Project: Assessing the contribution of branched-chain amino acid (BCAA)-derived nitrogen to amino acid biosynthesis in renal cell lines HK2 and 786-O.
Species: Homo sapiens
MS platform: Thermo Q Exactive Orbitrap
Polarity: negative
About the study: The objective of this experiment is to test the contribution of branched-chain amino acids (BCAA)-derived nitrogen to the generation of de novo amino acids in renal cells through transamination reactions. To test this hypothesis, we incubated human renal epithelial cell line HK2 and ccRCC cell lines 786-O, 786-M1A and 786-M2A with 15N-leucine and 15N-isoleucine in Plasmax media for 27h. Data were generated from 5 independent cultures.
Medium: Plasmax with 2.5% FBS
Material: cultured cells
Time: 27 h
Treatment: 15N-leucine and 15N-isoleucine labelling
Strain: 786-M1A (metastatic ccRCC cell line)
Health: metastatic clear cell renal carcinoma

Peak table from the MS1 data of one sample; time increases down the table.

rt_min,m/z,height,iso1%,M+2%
13.73,96.966,7.8e4,-,-
13.73,121.066,6.4e4,-,-
13.75,252.884,2.4e5,-,-
13.75,191.032,9.3e4,-,-
13.77,94.993,1.9e5,-,-
13.77,380.851,9.3e4,-,-
13.77,211.133,7.5e4,-,-
13.79,153.067,7.6e5,-,-
13.79,99.926,1.2e5,-,-
13.81,84.009,7.3e5,-,-
13.81,125.900,2.0e5,-,-
13.81,251.961,9.6e4,-,-
13.81,484.964,6.9e4,-,-
13.81,154.998,6.9e4,-,-
13.81,180.842,5.7e4,-,-
13.81,140.071,5.6e4,-,-
13.83,103.999,4.7e5,-,-
13.83,80.917,2.2e5,-,-
13.83,191.030,1.8e5,-,-
13.83,96.973,7.0e4,-,-
13.85,248.023,2.5e5,-,-
13.85,204.033,1.3e5,-,-
13.85,442.016,1.1e5,-,-
13.85,131.035,6.5e4,-,-
13.85,126.056,4.9e4,-,-
13.87,239.140,4.3e5,-,-
13.87,94.993,2.1e5,-,-
13.87,504.928,1.9e5,-,-
13.87,422.087,1.0e5,-,-
13.87,113.024,4.9e4,-,-
13.89,135.056,5.9e4,-,-
13.91,76.970,2.0e5,-,-
13.91,161.045,6.9e4,-,-
13.91,506.928,5.2e4,-,-
13.91,194.896,5.0e4,-,-
13.93,483.958,2.8e5,-,-
13.93,505.928,7.1e4,-,-
13.93,240.143,6.6e4,-,-
13.96,98.025,2.8e5,-,-
13.96,85.029,2.4e5,-,-
13.96,171.066,1.5e5,-,-
13.98,129.092,5.6e5,-,-
13.98,107.934,2.7e5,-,-
13.98,254.882,2.5e5,-,-
13.98,350.860,2.5e5,-,-
13.98,96.977,2.2e5,-,-
13.98,78.919,1.8e5,-,-
13.98,332.859,1.1e5,-,-
13.98,122.033,8.3e4,-,-
13.98,294.867,7.7e4,-,-
14.00,94.993,2.2e5,-,-
14.00,99.926,1.4e5,-,-
14.02,78.959,5.9e5,-,-
14.02,80.917,2.4e5,-,-
14.02,117.928,2.1e5,-,-
14.02,274.880,1.3e5,-,-
14.02,170.082,7.0e4,-,-
14.04,235.953,4.9e5,-,-
14.04,313.931,3.6e5,-,-
14.04,402.994,1.3e5,-,-
14.04,601.009,9.6e4,25,-
14.04,188.092,5.4e4,-,-
14.06,219.166,1.0e5,-,-
14.06,314.930,5.4e4,-,-
14.10,84.009,7.1e5,-,-
14.10,107.934,2.7e5,-,-
14.10,96.960,2.1e5,-,-
14.13,117.928,2.6e5,-,-
14.13,78.919,1.9e5,-,-
14.13,93.019,1.0e5,-,-
14.15,105.936,6.4e5,-,-
14.15,273.883,3.1e5,-,-
14.15,316.849,5.6e4,-,-
14.17,107.934,3.0e5,-,-
14.17,80.917,2.6e5,-,-
14.17,155.071,6.4e4,-,-
14.19,117.928,2.9e5,-,-
14.19,78.919,2.0e5,-,-
14.21,95.980,3.0e5,-,-
14.21,118.918,1.5e5,-,-
14.21,258.891,1.0e5,-,-
14.21,132.923,8.6e4,-,-
14.23,121.029,6.9e5,-,-
14.23,76.970,2.0e5,-,-
14.28,251.469,5.6e4,-,-
14.30,138.019,4.5e5,-,-
14.30,117.928,3.3e5,-,-
14.30,94.993,2.8e5,-,-
14.30,89.024,2.2e5,-,-
14.32,131.082,1.2e5,-,-
14.32,268.739,5.4e4,-,-
14.34,143.915,2.5e5,-,-
14.34,96.960,1.9e5,-,-
14.34,238.127,1.3e5,-,-
14.38,99.926,1.7e5,-,-
14.38,134.894,1.5e5,-,-
14.38,125.900,1.3e5,-,-
14.38,194.896,6.0e4,-,-
14.41,129.092,6.1e5,-,-
14.41,481.977,3.2e5,12,6
14.41,76.970,2.2e5,-,-
14.41,80.965,1.6e5,-,-
14.43,80.917,2.3e5,-,-
14.51,80.012,1.8e5,-,-
14.51,96.978,1.7e5,-,-
14.51,382.821,5.4e4,-,-
14.53,96.009,1.9e5,-,-
14.56,125.900,1.3e5,-,-
14.58,94.993,3.2e5,-,-
14.60,209.009,1.1e5,-,-
14.60,194.898,5.9e4,-,-
14.62,121.029,6.7e5,-,-
14.64,123.902,3.9e5,-,-
14.64,125.900,1.1e5,-,-
14.64,270.888,9.2e4,-,-
14.67,76.970,2.0e5,-,-
14.67,78.919,2.0e5,-,-
14.67,303.048,1.5e5,-,-
14.67,240.051,1.1e5,-,-
14.67,110.025,8.9e4,-,-
14.69,321.059,7.2e5,13,-
14.69,342.044,1.6e5,-,-
14.69,159.527,1.0e5,-,-
14.69,216.051,9.6e4,-,-
14.71,192.911,4.3e5,-,-
14.71,138.019,4.0e5,-,-
14.71,78.959,3.8e5,-,-
14.71,115.921,7.7e4,-,-
14.73,196.903,3.1e5,-,-
14.73,114.934,1.7e5,-,-
14.73,118.927,9.9e4,-,-
14.75,121.029,6.9e5,-,-
14.75,142.917,1.7e5,-,-
14.75,140.919,1.6e5,-,-
14.75,197.903,5.5e4,-,-
14.77,78.959,3.7e5,-,-
14.77,117.928,3.3e5,11,-
14.77,101.024,1.8e5,-,-
14.77,125.900,1.6e5,-,-
14.77,196.910,1.1e5,-,-
14.79,105.936,6.2e5,-,-
14.79,95.980,3.3e5,-,-
14.79,107.934,2.8e5,-,-
14.79,80.917,2.4e5,-,-
14.82,138.019,4.4e5,-,-
14.82,338.988,2.6e5,-,-
14.82,227.201,6.2e4,-,-
14.84,123.902,4.5e5,-,-
14.88,146.966,5.1e5,-,-
14.88,96.960,1.4e5,-,-
14.90,78.919,1.9e5,-,-
14.90,99.926,1.3e5,-,-
14.90,135.081,1.0e5,-,-
14.90,194.915,6.2e4,-,-
14.94,180.066,5.2e4,-,-
15.01,94.993,3.7e5,-,-
15.01,76.970,2.1e5,-,-
15.01,485.198,8.4e4,-,-
15.01,252.485,6.4e4,-,-
15.03,107.934,2.6e5,-,-
15.05,80.917,2.2e5,-,-
15.07,89.024,2.0e5,-,-
15.09,125.900,1.4e5,-,-
15.12,521.983,2.1e5,-,-
15.12,294.179,5.4e4,-,-
15.14,138.019,4.4e5,-,-
15.14,134.061,1.7e5,13,-
15.16,105.936,6.4e5,-,-
15.16,107.934,3.3e5,-,-
15.16,173.957,3.0e5,-,-
15.16,80.917,1.9e5,-,-
15.16,99.926,1.2e5,-,-
15.18,174.954,2.0e5,-,-
15.18,233.924,6.4e4,-,-
15.20,96.977,2.4e5,-,-
15.22,154.947,5.4e5,-,-
15.22,78.919,1.5e5,-,-
15.22,219.186,8.5e4,-,-
15.22,155.947,7.2e4,-,-
15.22,230.075,5.6e4,-,-
15.27,232.924,3.7e5,-,-
15.27,346.845,1.1e5,-,-
15.29,121.029,6.4e5,-,-
15.29,98.025,2.5e5,-,-
15.29,164.035,1.9e5,-,-
15.31,105.936,7.0e5,-,-
15.31,123.902,4.8e5,-,-
15.31,125.900,1.5e5,-,-
15.33,78.959,2.4e5,-,-
15.33,93.001,2.2e5,-,-
15.37,146.966,6.6e5,-,-
15.37,99.926,1.3e5,-,-
15.37,94.977,5.4e4,-,-
15.40,80.012,1.7e5,-,-
15.42,154.037,6.8e4,-,-
15.42,149.060,5.4e4,-,-
15.44,94.993,4.4e5,-,-
15.46,95.980,3.2e5,-,-
15.46,117.929,2.3e5,-,-
15.46,78.919,2.0e5,-,-
15.48,121.029,6.3e5,-,-
15.48,154.947,5.0e5,-,-
15.48,80.917,2.2e5,-,-
15.59,125.900,1.6e5,-,-
15.59,99.926,1.0e5,-,-
15.63,146.966,7.0e5,-,-
15.63,156.943,5.7e5,-,-
15.63,89.024,2.4e5,-,-
15.65,84.009,7.0e5,-,-
15.65,121.029,6.3e5,-,-
15.67,123.902,5.0e5,-,-
15.67,115.040,2.2e5,-,-
15.67,125.900,2.0e5,-,-
15.67,266.740,4.8e4,-,-
15.70,129.092,5.3e5,-,-
15.74,94.993,4.9e5,-,-
15.74,99.926,1.1e5,-,-
15.76,107.934,3.4e5,-,-
15.76,280.873,9.3e4,-,-
15.83,80.917,2.3e5,-,-
15.83,78.959,1.9e5,-,-
15.83,99.926,1.3e5,-,-
15.85,96.960,1.2e5,-,-
15.87,123.902,4.9e5,-,-
15.89,107.934,3.7e5,-,-
15.89,117.928,2.5e5,-,-
15.92,138.019,4.5e5,-,-
15.92,76.970,2.1e5,-,-
15.92,322.862,4.9e4,-,-
15.98,98.025,2.6e5,-,-
16.00,101.024,2.2e5,-,-
16.02,94.993,6.1e5,-,-
16.02,144.975,5.7e5,-,-
16.02,125.900,1.7e5,-,-
16.05,95.980,3.3e5,-,-
16.07,76.970,2.1e5,-,-
16.13,122.967,1.6e5,-,-
16.13,93.019,1.1e5,-,-
16.20,94.993,6.3e5,-,-
16.20,137.035,5.9e4,-,-
16.22,101.024,1.9e5,-,-
16.24,80.917,2.2e5,-,-
16.24,115.040,2.1e5,-,-
16.24,125.900,1.6e5,-,-
16.24,140.919,1.6e5,-,-
16.26,99.926,1.1e5,-,-
16.28,96.960,1.0e5,-,-
16.32,156.943,7.1e5,-,-
16.37,144.975,6.2e5,-,-
16.37,123.902,5.7e5,-,-
16.37,117.928,2.5e5,-,-
16.37,125.900,1.7e5,-,-
16.37,256.890,6.9e4,-,-
16.39,78.959,1.6e5,-,-
16.43,156.943,7.0e5,-,-
16.43,388.834,4.8e4,-,-
16.47,96.009,1.8e5,-,-
16.47,164.939,5.8e4,-,-
16.49,76.970,2.0e5,-,-
16.49,122.967,1.6e5,-,-
16.52,115.040,2.1e5,-,-
16.52,115.003,9.7e4,-,-
16.56,144.975,6.4e5,-,-
16.56,78.959,1.6e5,-,-
16.58,80.917,2.5e5,-,-
16.58,125.900,1.7e5,-,-
16.60,123.902,4.9e5,-,-
16.67,96.977,2.1e5,-,-
16.67,281.150,1.3e5,-,-
16.69,144.975,7.2e5,-,-
16.69,84.009,6.4e5,-,-
16.69,76.970,2.0e5,-,-
16.71,94.993,7.4e5,-,-
16.71,83.036,5.3e4,-,-
16.73,123.902,5.9e5,-,-
16.73,107.934,3.6e5,-,-
16.73,117.928,2.3e5,-,-
16.73,78.919,2.2e5,-,-
16.73,125.900,2.0e5,-,-
16.73,78.959,1.4e5,-,-
16.75,212.834,6.6e4,-,-
16.77,121.029,6.2e5,-,-
16.80,146.966,7.1e5,-,-
16.80,452.808,6.3e4,-,-
16.82,190.918,6.4e4,-,-
16.84,219.186,8.2e4,-,-
16.88,126.905,8.7e4,-,-
16.92,80.917,2.2e5,-,-
16.92,101.981,1.5e5,-,-
16.94,134.961,2.2e5,-,-
16.94,102.064,1.5e5,-,-
16.94,103.999,1.3e5,-,-
16.97,78.959,1.4e5,-,-
17.01,123.902,5.5e5,-,-
17.01,115.040,2.1e5,-,-
17.01,78.919,1.6e5,-,-
17.01,308.882,8.7e4,-,-
17.03,85.029,2.2e5,-,-
17.03,94.964,1.0e5,-,-
17.05,96.977,2.1e5,-,-
17.07,125.900,2.2e5,-,-
17.09,467.829,4.8e4,-,-
17.12,101.024,2.2e5,-,-
17.12,160.949,6.2e4,-,-
17.14,214.832,6.3e4,-,-
17.14,341.868,5.6e4,-,-
17.18,121.029,6.5e5,-,-
17.18,117.928,2.7e5,-,-
17.18,447.833,6.5e4,-,-
17.18,414.846,5.1e4,-,-
17.20,129.092,5.2e5,-,-
17.20,98.025,2.7e5,-,-
17.20,115.003,9.4e4,-,-
17.20,118.009,9.4e4,-,-
17.20,172.970,8.3e4,-,-
17.24,123.902,5.9e5,-,-
17.24,101.981,2.3e5,-,-
17.24,712.743,5.1e4,-,-
17.27,169.849,5.1e5,-,-
17.27,160.849,6.6e4,-,-
17.27,356.884,5.0e4,-,-
17.29,129.092,5.4e5,-,-
17.29,167.851,3.9e5,-,-
17.29,125.900,2.2e5,-,-
17.29,171.847,1.7e5,-,-
17.29,136.962,1.3e5,-,-
17.29,160.936,4.9e4,-,-
17.31,180.951,8.7e4,-,-
17.31,231.915,5.0e4,-,-
17.33,180.957,2.0e5,-,-
17.33,140.965,2.0e5,8,-
17.33,194.868,1.8e5,-,-
17.33,80.965,1.6e5,-,-
17.33,134.985,1.5e5,-,-
17.33,130.964,7.0e4,-,-
17.33,662.769,6.9e4,-,-
17.35,107.934,4.4e5,-,-
17.35,196.935,3.2e5,-,-
17.37,224.915,5.0e5,-,-
17.37,306.897,1.7e5,-,-
17.37,100.990,1.5e5,-,-
17.37,540.806,1.3e5,-,-
17.37,122.953,1.3e5,-,-
17.37,418.866,8.2e4,-,-
17.39,264.908,3.5e5,-,-
17.39,100.982,3.4e5,-,-
17.39,93.001,3.3e5,-,-
17.39,134.061,2.2e5,-,-
17.39,180.926,1.8e5,-,-
17.41,394.850,7.4e5,-,-
17.41,206.945,2.1e5,-,-
17.41,379.889,2.1e5,-,-
17.41,286.890,2.0e5,-,-
17.41,142.982,1.7e5,-,-
17.43,102.990,7.4e5,-,-
17.43,187.955,4.2e5,-,-
17.43,503.823,3.4e5,-,-
17.43,100.982,3.2e5,-,-
17.43,306.921,2.9e5,-,-
17.43,396.861,2.8e5,-,-
17.43,100.974,1.1e5,-,-
17.43,100.958,7.5e4,-,-
17.46,101.989,7.5e5,-,-
17.46,228.957,6.0e5,-,-
17.46,334.879,5.8e5,-,-
17.46,434.843,5.6e5,-,-
17.46,211.952,5.4e5,-,-
17.46,462.868,5.4e5,-,-
17.46,158.944,4.9e5,-,-
17.46,165.973,3.3e5,-,-
17.46,663.805,3.2e5,-,-
17.46,500.814,3.1e5,-,-
17.46,297.914,3.0e5,-,-
17.46,372.892,2.6e5,-,-
17.46,257.922,2.6e5,-,-
17.46,454.351,2.4e5,-,-
17.46,470.837,2.2e5,-,-
17.46,96.009,2.2e5,-,-
17.46,354.924,2.1e5,-,-
17.46,228.950,1.8e5,-,-
17.46,188.924,1.8e5,-,-
17.46,227.948,1.3e5,-,-
17.46,340.908,1.2e5,-,-
17.46,167.991,9.4e4,-,-
17.48,489.853,7.5e5,-,-
17.48,311.891,6.7e5,-,-
17.48,537.831,6.4e5,-,-
17.48,633.293,6.4e5,57,-
17.48,707.769,5.7e5,-,-
17.48,82.974,5.6e5,-,-
17.48,180.960,4.9e5,-,-
17.48,383.889,4.2e5,-,-
17.48,253.927,3.8e5,-,-
17.48,436.844,3.6e5,-,-
17.48,576.802,3.5e5,-,-
17.48,244.963,3.5e5,-,-
17.48,409.867,3.1e5,-,-
17.48,523.818,3.0e5,-,-
17.48,473.858,2.9e5,-,-
17.48,138.998,2.9e5,-,-
